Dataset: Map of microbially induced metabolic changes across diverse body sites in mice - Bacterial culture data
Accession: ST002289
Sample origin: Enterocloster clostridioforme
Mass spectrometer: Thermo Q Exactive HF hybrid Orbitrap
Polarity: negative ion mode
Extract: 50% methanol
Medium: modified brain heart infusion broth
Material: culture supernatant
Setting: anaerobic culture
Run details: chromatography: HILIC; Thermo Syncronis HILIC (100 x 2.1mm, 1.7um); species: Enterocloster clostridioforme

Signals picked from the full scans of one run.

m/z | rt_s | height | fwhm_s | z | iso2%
364.786 | 399 | 1.5e4 | 3 | - | -
422.745 | 399 | 1.4e4 | 2 | - | -
74.962 | 399 | 1.2e4 | 5 | - | -
168.875 | 399 | 1.1e4 | 4 | - | -
178.050 | 399 | 9.7e3 | 17 | - | -
294.802 | 400 | 8.6e4 | 14 | - | -
292.805 | 400 | 7.2e4 | 4 | - | -
261.123 | 400 | 5.2e4 | 5 | - | -
296.799 | 400 | 4.2e4 | 14 | - | -
448.666 | 400 | 2.8e4 | 9 | - | -
530.584 | 400 | 1.9e4 | 6 | - | -
490.596 | 400 | 1.8e4 | 8 | - | -
480.614 | 400 | 1.7e4 | 9 | - | -
406.771 | 400 | 1.5e4 | 3 | - | -
83.025 | 400 | 1.1e4 | 4 | - | -
382.719 | 400 | 7.1e4 | 8 | - | -
214.835 | 400 | 6.9e4 | 10 | - | -
418.661 | 400 | 6.5e4 | 7 | - | -
360.703 | 400 | 6.4e4 | 8 | - | -
446.669 | 400 | 6.3e4 | 8 | - | -
516.607 | 400 | 6.2e4 | 8 | - | -
474.622 | 400 | 4.6e4 | 8 | - | -
435.991 | 400 | 4.6e4 | 10 | - | -
560.588 | 400 | 4.5e4 | 9 | - | -
456.652 | 400 | 3.9e4 | 9 | - | -
166.836 | 400 | 3.9e4 | 5 | - | -
574.565 | 400 | 3.8e4 | 9 | - | -
440.678 | 400 | 3.7e4 | 8 | - | -
356.709 | 400 | 3.7e4 | 8 | - | -
594.533 | 400 | 3.5e4 | 8 | - | -
536.575 | 400 | 3.1e4 | 8 | - | -
355.161 | 400 | 3.0e4 | 6 | - | -
495.947 | 400 | 2.7e4 | 11 | - | -
102.937 | 400 | 2.5e4 | 4 | - | -
113.008 | 400 | 2.3e4 | 5 | - | -
472.625 | 400 | 2.1e4 | 7 | - | -
513.648 | 400 | 2.0e4 | 4 | - | -
336.713 | 400 | 1.6e4 | 9 | - | -
434.761 | 400 | 1.6e4 | 2 | - | -
130.874 | 400 | 1.3e4 | 2 | - | -
548.555 | 400 | 1.2e4 | 4 | - | -
495.678 | 400 | 1.2e4 | 4 | - | -
618.547 | 400 | 1.2e4 | 8 | - | -
441.713 | 400 | 1.2e4 | 2 | - | -
338.710 | 400 | 1.2e4 | 4 | - | -
694.476 | 400 | 1.2e4 | 6 | - | -
627.837 | 400 | 9.4e3 | 2 | - | -
302.744 | 401 | 8.5e4 | 9 | - | -
442.675 | 401 | 8.4e4 | 9 | - | -
462.643 | 401 | 6.8e4 | 8 | - | -
578.560 | 401 | 5.4e4 | 8 | - | -
476.619 | 401 | 5.3e4 | 8 | - | -
478.617 | 401 | 4.5e4 | 8 | - | -
592.536 | 401 | 3.9e4 | 8 | - | -
242.789 | 401 | 3.9e4 | 7 | - | -
420.658 | 401 | 3.6e4 | 7 | - | -
332.749 | 401 | 3.1e4 | 10 | - | -
464.640 | 401 | 2.9e4 | 7 | - | -
391.137 | 401 | 2.8e4 | 5 | - | -
414.667 | 401 | 2.7e4 | 8 | - | -
406.681 | 401 | 2.6e4 | 8 | - | -
304.741 | 401 | 2.6e4 | 8 | - | -
220.797 | 401 | 2.5e4 | 6 | - | -
596.531 | 401 | 2.4e4 | 7 | - | -
390.708 | 401 | 2.4e4 | 8 | - | -
218.800 | 401 | 2.0e4 | 6 | - | -
439.985 | 401 | 1.9e4 | 8 | - | -
223.899 | 401 | 1.6e4 | 7 | - | -
455.690 | 401 | 1.5e4 | 4 | - | -
376.677 | 401 | 1.5e4 | 2 | - | -
199.751 | 401 | 1.5e4 | 6 | - | -
553.905 | 401 | 1.4e4 | 12 | - | -
492.719 | 401 | 1.3e4 | 3 | - | -
174.860 | 401 | 1.3e4 | 2 | - | -
555.902 | 401 | 1.2e4 | 6 | - | -
263.844 | 401 | 1.1e4 | 3 | - | -
170.855 | 401 | 1.1e4 | 7 | - | -
556.594 | 401 | 1.1e4 | 6 | - | -
346.726 | 401 | 8.1e4 | 8 | - | -
416.664 | 401 | 5.9e4 | 8 | - | -
112.897 | 401 | 5.3e4 | 8 | - | -
203.798 | 401 | 4.8e4 | 7 | - | -
534.578 | 401 | 3.8e4 | 8 | - | -
522.598 | 401 | 3.4e4 | 9 | - | -
184.831 | 401 | 3.3e4 | 5 | - | -
182.834 | 401 | 2.7e4 | 6 | - | -
138.906 | 401 | 2.6e4 | 17 | - | -
394.007 | 401 | 2.2e4 | 6 | - | -
211.873 | 401 | 2.0e4 | 8 | - | -
180.859 | 401 | 1.9e4 | 8 | - | -
203.889 | 401 | 1.7e4 | 2 | - | -
205.886 | 401 | 1.6e4 | 4 | - | -
492.593 | 401 | 1.5e4 | 5 | - | -
178.858 | 401 | 1.5e4 | 8 | - | -
244.786 | 401 | 1.5e4 | 9 | - | -
434.635 | 401 | 1.4e4 | 8 | - | -
453.962 | 401 | 1.4e4 | 10 | - | -
451.965 | 401 | 1.3e4 | 8 | - | -
612.504 | 401 | 1.2e4 | 3 | - | -
648.498 | 401 | 1.2e4 | 7 | - | -
708.453 | 401 | 1.0e4 | 8 | - | -
182.861 | 401 | 1.0e4 | 4 | - | -
518.604 | 402 | 7.8e4 | 9 | - | -
170.854 | 402 | 6.9e4 | 8 | - | -
82.972 | 402 | 4.3e4 | 10 | - | -
197.858 | 402 | 2.7e4 | 6 | - | -
362.700 | 402 | 2.2e4 | 8 | - | -
290.765 | 402 | 2.0e4 | 7 | - | -
493.950 | 402 | 2.0e4 | 12 | - | -
550.552 | 402 | 1.8e4 | 7 | - | -
582.554 | 402 | 1.7e4 | 4 | - | -
261.812 | 402 | 1.6e4 | 4 | - | -
321.074 | 402 | 1.6e4 | 14 | - | -
497.675 | 402 | 1.6e4 | 5 | - | -
177.859 | 402 | 1.6e4 | 8 | - | -
608.510 | 402 | 1.5e4 | 6 | - | -
238.841 | 402 | 1.5e4 | 15 | - | -
453.693 | 402 | 1.3e4 | 3 | - | -
159.844 | 402 | 1.3e4 | 8 | - | -
199.856 | 402 | 1.2e4 | 5 | - | -
508.693 | 402 | 1.2e4 | 4 | - | -
620.544 | 402 | 1.1e4 | 5 | - | -
499.672 | 402 | 1.0e4 | 5 | - | -
502.630 | 403 | 9.1e4 | 10 | - | -
358.706 | 403 | 7.9e4 | 8 | - | -
388.710 | 403 | 7.6e4 | 10 | - | -
520.601 | 403 | 7.4e4 | 9 | - | -
398.693 | 403 | 6.3e4 | 9 | - | -
576.563 | 403 | 6.2e4 | 9 | - | -
500.633 | 403 | 5.8e4 | 9 | - | -
127.870 | 403 | 4.8e4 | 6 | - | -
156.877 | 403 | 4.3e4 | 10 | - | -
136.861 | 403 | 4.0e4 | 9 | - | -
240.792 | 403 | 3.3e4 | 7 | - | -
580.557 | 403 | 3.2e4 | 9 | - | -
558.591 | 403 | 2.5e4 | 9 | - | -
506.624 | 403 | 2.5e4 | 9 | - | -
634.521 | 403 | 2.3e4 | 8 | - | -
590.539 | 403 | 2.2e4 | 8 | - | -
650.495 | 403 | 2.1e4 | 5 | - | -
538.572 | 403 | 2.0e4 | 8 | - | -
164.874 | 403 | 1.8e4 | 8 | - | -
632.524 | 403 | 1.6e4 | 6 | - | -
610.507 | 403 | 1.4e4 | 7 | - | -
374.680 | 403 | 1.4e4 | 7 | - | -
511.920 | 403 | 1.3e4 | 10 | - | -
566.579 | 403 | 1.2e4 | 5 | - | -
509.923 | 403 | 1.1e4 | 7 | - | -
551.908 | 403 | 1.0e4 | 8 | - | -
380.030 | 403 | 5.9e4 | 13 | - | -
437.988 | 403 | 4.9e4 | 11 | - | -
504.627 | 403 | 4.6e4 | 10 | - | -
562.586 | 403 | 3.0e4 | 10 | - | -
636.518 | 403 | 2.1e4 | 8 | - | -
164.796 | 403 | 2.1e4 | 8 | - | -
322.935 | 403 | 1.8e4 | 4 | - | -
652.492 | 403 | 1.6e4 | 8 | - | -
92.922 | 403 | 1.4e4 | 10 | - | -
94.931 | 403 | 1.4e4 | 9 | - | -
94.932 | 403 | 1.3e4 | 7 | - | -
217.029 | 403 | 1.3e4 | 9 | - | -
222.794 | 403 | 1.2e4 | 8 | - | -
368.734 | 403 | 1.2e4 | 10 | - | -
404.684 | 404 | 7.2e4 | 8 | - | -
334.790 | 404 | 5.8e4 | 13 | - | -
274.791 | 404 | 4.8e4 | 8 | - | -
221.902 | 404 | 4.4e4 | 10 | - | -
532.581 | 404 | 3.4e4 | 7 | - | -
514.610 | 404 | 2.4e4 | 8 | - | -
147.044 | 404 | 2.3e4 | 5 | - | -
120.928 | 404 | 1.9e4 | 15 | - | -
408.722 | 404 | 1.9e4 | 12 | - | -
279.987 | 404 | 1.6e4 | 4 | - | -
328.113 | 404 | 1.5e4 | 4 | - | -
316.721 | 404 | 1.3e4 | 7 | - | -
710.450 | 404 | 1.2e4 | 6 | - | -
135.970 | 404 | 1.1e4 | 5 | - | -
654.489 | 404 | 1.1e4 | 6 | - | -
465.173 | 404 | 1.1e4 | 2 | - | -
336.787 | 404 | 8.3e4 | 14 | - | -
289.943 | 404 | 6.4e4 | 5 | - | -
300.045 | 404 | 4.6e4 | 5 | - | -
215.032 | 404 | 4.4e4 | 6 | - | -
429.197 | 404 | 3.6e4 | 4 | - | -
215.867 | 404 | 3.5e4 | 9 | - | -
224.026 | 404 | 3.4e4 | 5 | - | -
299.972 | 404 | 3.2e4 | 5 | - | -
354.758 | 404 | 3.0e4 | 14 | - | -
200.047 | 404 | 2.8e4 | 4 | - | -
230.809 | 404 | 2.5e4 | 8 | - | -
290.016 | 404 | 2.4e4 | 5 | - | -
326.909 | 404 | 2.3e4 | 4 | - | -
324.912 | 404 | 2.1e4 | 4 | - | -
564.583 | 404 | 2.0e4 | 10 | - | -
497.944 | 404 | 1.7e4 | 10 | - | -
176.888 | 404 | 1.6e4 | 11 | - | -
396.004 | 404 | 1.4e4 | 8 | - | -
552.549 | 404 | 1.4e4 | 4 | - | -
356.755 | 404 | 1.3e4 | 12 | - | -
382.027 | 404 | 1.2e4 | 6 | - | -
486.648 | 404 | 1.0e4 | 7 | - | -
352.761 | 405 | 4.8e4 | 13 | - | -
291.940 | 405 | 4.3e4 | 5 | - | -
296.064 | 405 | 3.2e4 | 5 | - | -
248.032 | 405 | 2.4e4 | 5 | - | -
521.184 | 405 | 2.4e4 | 3 | - | -
310.000 | 405 | 2.3e4 | 6 | - | -
397.244 | 405 | 2.2e4 | 11 | - | -
92.922 | 405 | 2.1e4 | 6 | - | -
498.636 | 405 | 2.1e4 | 10 | - | -
217.864 | 405 | 2.0e4 | 5 | - | -
92.935 | 405 | 1.8e4 | 8 | - | -
419.155 | 405 | 1.8e4 | 2 | - | -
392.748 | 405 | 1.8e4 | 13 | - | -
456.698 | 405 | 1.7e4 | 12 | - | -
94.919 | 405 | 1.5e4 | 10 | - | -
301.969 | 405 | 1.4e4 | 3 | - | -
450.707 | 405 | 1.3e4 | 6 | - | -
257.113 | 405 | 1.2e4 | 10 | - | -
165.018 | 405 | 1.2e4 | 6 | - | -
524.595 | 405 | 1.2e4 | 9 | - | -
298.796 | 405 | 1.1e4 | 14 | - | -
513.818 | 405 | 9.9e3 | 3 | - | -
611.863 | 405 | 9.2e3 | 8 | - | -
302.149 | 406 | 1.2e4 | 6 | - | -
94.917 | 406 | 1.1e4 | 9 | - | -
338.165 | 406 | 9.5e3 | 8 | - | -
92.911 | 406 | 6.7e4 | 9 | - | -
160.880 | 406 | 4.7e4 | 4 | - | -
94.908 | 406 | 4.6e4 | 6 | - | -
162.877 | 406 | 4.6e4 | 5 | - | -
160.804 | 406 | 4.2e4 | 4 | - | -
162.800 | 406 | 4.0e4 | 4 | - | -
183.847 | 406 | 3.8e4 | 5 | - | -
204.042 | 406 | 2.8e4 | 6 | - | -
84.009 | 406 | 2.8e4 | 10 | - | -
286.139 | 406 | 2.0e4 | 10 | - | -
398.739 | 406 | 1.3e4 | 11 | - | -
414.713 | 406 | 1.3e4 | 8 | - | -
130.874 | 406 | 1.2e4 | 9 | - | -
190.887 | 406 | 1.2e4 | 3 | - | -
177.912 | 406 | 1.1e4 | 8 | - | -
466.680 | 406 | 9.4e3 | 6 | - | -
300.119 | 407 | 5.6e4 | 5 | - | -
338.784 | 407 | 5.2e4 | 14 | - | -
236.844 | 407 | 5.0e4 | 14 | - | -
350.764 | 407 | 3.9e4 | 13 | - | -
394.745 | 407 | 3.4e4 | 14 | - | -
489.270 | 407 | 3.0e4 | 6 | - | -
454.701 | 407 | 2.9e4 | 10 | - | -
452.704 | 407 | 2.8e4 | 9 | - | -
341.145 | 407 | 2.7e4 | 4 | - | -
336.168 | 407 | 2.3e4 | 8 | - | -
470.674 | 407 | 2.1e4 | 9 | - | -
336.095 | 407 | 2.1e4 | 4 | - | -
358.003 | 407 | 1.8e4 | 6 | - | -
415.200 | 407 | 1.8e4 | 16 | - | -
340.781 | 407 | 1.7e4 | 13 | - | -
525.246 | 407 | 1.4e4 | 5 | - | -
377.122 | 407 | 1.4e4 | 3 | - | -
257.149 | 407 | 1.3e4 | 5 | - | -
432.773 | 407 | 1.3e4 | 7 | - | -
222.867 | 407 | 7.2e4 | 15 | - | -
94.942 | 407 | 5.3e4 | 8 | - | -
112.963 | 407 | 4.8e4 | 3 | - | -
410.719 | 407 | 3.0e4 | 9 | - | -
396.742 | 407 | 2.8e4 | 10 | - | -
633.323 | 407 | 2.3e4 | 7 | - | -
412.716 | 407 | 2.1e4 | 14 | - | -
510.662 | 407 | 1.1e4 | 5 | - | -
102.937 | 408 | 2.6e4 | 10 | - | -
468.677 | 408 | 1.7e4 | 13 | - | -
174.864 | 408 | 1.6e4 | 16 | - | -
388.160 | 408 | 1.2e4 | 6 | - | -
528.633 | 408 | 1.2e4 | 8 | - | -
92.944 | 409 | 7.7e4 | 8 | - | -
315.035 | 409 | 7.6e4 | 5 | - | -
330.202 | 409 | 7.5e4 | 6 | 1 | -
366.178 | 409 | 3.8e4 | 5 | - | -
282.822 | 409 | 2.4e4 | 11 | - | -
119.946 | 409 | 2.0e4 | 15 | - | -
402.777 | 409 | 1.7e4 | 8 | - | -
292.925 | 409 | 1.6e4 | 3 | - | -
290.927 | 409 | 1.5e4 | 3 | - | -
357.213 | 409 | 1.3e4 | 5 | - | -
368.175 | 409 | 1.1e4 | 4 | - | -
339.014 | 409 | 1.1e4 | 6 | - | -
495.203 | 409 | 9.8e3 | 6 | - | -
453.192 | 409 | 4.5e4 | 4 | 1 | 39
337.017 | 409 | 3.6e4 | 6 | - | -
556.312 | 409 | 3.4e4 | 13 | - | -
317.032 | 409 | 3.4e4 | 4 | - | -
102.976 | 409 | 3.1e4 | 8 | - | -
404.774 | 409 | 2.8e4 | 9 | - | -
325.064 | 409 | 2.4e4 | 8 | - | -
462.732 | 409 | 1.6e4 | 9 | - | -
478.706 | 409 | 1.5e4 | 9 | - | -
418.751 | 409 | 1.4e4 | 5 | - | -
318.808 | 409 | 1.2e4 | 6 | - | -
396.972 | 409 | 1.2e4 | 4 | - | -
100.933 | 409 | 1.0e4 | 17 | - | -
270.878 | 409 | 9.9e3 | 10 | - | -
346.815 | 410 | 6.3e4 | 8 | - | -
344.818 | 410 | 4.5e4 | 8 | - | -
246.873 | 410 | 3.9e4 | 11 | - | -
232.896 | 410 | 2.7e4 | 10 | - | -
348.813 | 410 | 2.7e4 | 9 | - | -
279.058 | 410 | 2.5e4 | 6 | - | -
306.828 | 410 | 2.2e4 | 8 | - | -
422.745 | 410 | 1.6e4 | 7 | - | -
394.975 | 410 | 1.4e4 | 5 | - | -
428.779 | 410 | 1.4e4 | 8 | - | -
488.735 | 410 | 1.3e4 | 6 | - | -
372.993 | 410 | 1.2e4 | 4 | - | -
475.174 | 410 | 1.1e4 | 4 | - | -
104.973 | 410 | 1.0e4 | 14 | - | -
333.975 | 410 | 9.5e3 | 10 | - | -
441.187 | 411 | 8.5e4 | 5 | 1 | 30
529.283 | 411 | 5.7e4 | 3 | - | -
419.205 | 411 | 5.4e4 | 6 | 1 | 40
414.803 | 411 | 3.3e4 | 6 | - | -
412.806 | 411 | 2.6e4 | 7 | - | -
190.042 | 411 | 2.6e4 | 5 | - | -
499.145 | 411 | 2.5e4 | 4 | - | -
420.748 | 411 | 2.3e4 | 9 | - | -
472.761 | 411 | 2.1e4 | 6 | - | -
186.917 | 411 | 2.0e4 | 13 | - | -
347.046 | 411 | 1.6e4 | 10 | - | -
74.962 | 411 | 1.5e4 | 5 | - | -
501.142 | 411 | 1.3e4 | 6 | - | -
168.875 | 411 | 1.0e4 | 6 | - | -
426.828 | 411 | 1.0e4 | 6 | - | -
141.967 | 411 | 1.0e4 | 7 | - | -
474.758 | 411 | 1.0e4 | 7 | - | -
112.975 | 411 | 9.7e3 | 13 | - | -
322.152 | 411 | 9.6e3 | 5 | - | -
330.834 | 411 | 9.2e3 | 7 | - | -
290.854 | 411 | 6.8e4 | 8 | - | -
354.847 | 411 | 6.3e4 | 8 | - | -
314.860 | 411 | 5.7e4 | 10 | - | -
370.821 | 411 | 3.2e4 | 7 | - | -
372.818 | 411 | 3.0e4 | 8 | - | -
362.789 | 411 | 2.8e4 | 9 | - | -
300.883 | 411 | 2.8e4 | 8 | - | -
318.119 | 411 | 2.1e4 | 3 | - | -
430.776 | 411 | 2.0e4 | 8 | - | -
509.174 | 411 | 2.0e4 | 5 | - | -
416.800 | 411 | 1.8e4 | 7 | - | -
406.771 | 411 | 1.7e4 | 7 | - | -
164.909 | 411 | 1.7e4 | 11 | - | -
498.764 | 411 | 1.4e4 | 6 | - | -
324.019 | 411 | 1.4e4 | 11 | - | -
482.790 | 411 | 1.4e4 | 7 | - | -
225.060 | 411 | 1.3e4 | 3 | - | -
644.197 | 411 | 1.1e4 | 5 | - | -
517.184 | 411 | 1.1e4 | 11 | - | -
464.729 | 411 | 1.0e4 | 7 | - | -
384.225 | 411 | 1.0e4 | 4 | - | -
396.824 | 411 | 9.9e3 | 7 | - | -
470.764 | 411 | 9.4e3 | 8 | - | -
312.863 | 412 | 8.3e4 | 10 | - | -
364.197 | 412 | 6.9e4 | 3 | - | -
356.844 | 412 | 6.0e4 | 8 | - | -
61.988 | 412 | 5.0e4 | 6 | - | -
388.062 | 412 | 4.8e4 | 19 | - | -
146.982 | 412 | 3.3e4 | 10 | - | -
422.834 | 412 | 3.1e4 | 8 | - | -
448.837 | 412 | 2.9e4 | 7 | - | -
440.805 | 412 | 2.5e4 | 6 | - | -
438.808 | 412 | 2.1e4 | 8 | - | -
358.841 | 412 | 1.8e4 | 10 | - | -
92.946 | 412 | 1.7e4 | 15 | - | -
480.793 | 412 | 1.4e4 | 7 | - | -
328.837 | 412 | 1.4e4 | 8 | - | -
588.236 | 412 | 1.3e4 | 7 | - | -
557.315 | 412 | 1.2e4 | 11 | - | -
104.933 | 412 | 1.1e4 | 19 | - | -
457.160 | 412 | 1.0e4 | 4 | - | -
320.805 | 412 | 1.0e4 | 6 | - | -
366.873 | 413 | 5.9e4 | 8 | - | -
424.831 | 413 | 3.7e4 | 6 | - | -
382.847 | 413 | 2.9e4 | 7 | - | -
586.239 | 413 | 2.8e4 | 9 | - | -
519.202 | 413 | 2.1e4 | 7 | - | -
492.819 | 413 | 1.5e4 | 6 | - | -
390.059 | 413 | 1.5e4 | 16 | - | -
446.020 | 413 | 1.3e4 | 9 | - | -
374.815 | 413 | 1.2e4 | 7 | - | -
148.979 | 413 | 1.1e4 | 10 | - | -
506.795 | 413 | 1.1e4 | 5 | - | -
464.811 | 413 | 1.0e4 | 5 | - | -
316.857 | 413 | 1.0e4 | 6 | - | -
368.870 | 413 | 9.9e3 | 10 | - | -
250.883 | 413 | 9.2e3 | 8 | - | -
380.850 | 413 | 4.8e4 | 7 | - | -
157.870 | 413 | 2.9e4 | 4 | - | -
150.055 | 413 | 1.9e4 | 26 | - | -
92.920 | 413 | 1.8e4 | 8 | - | -
490.821 | 413 | 1.6e4 | 9 | - | -
508.792 | 413 | 1.1e4 | 5 | - | -
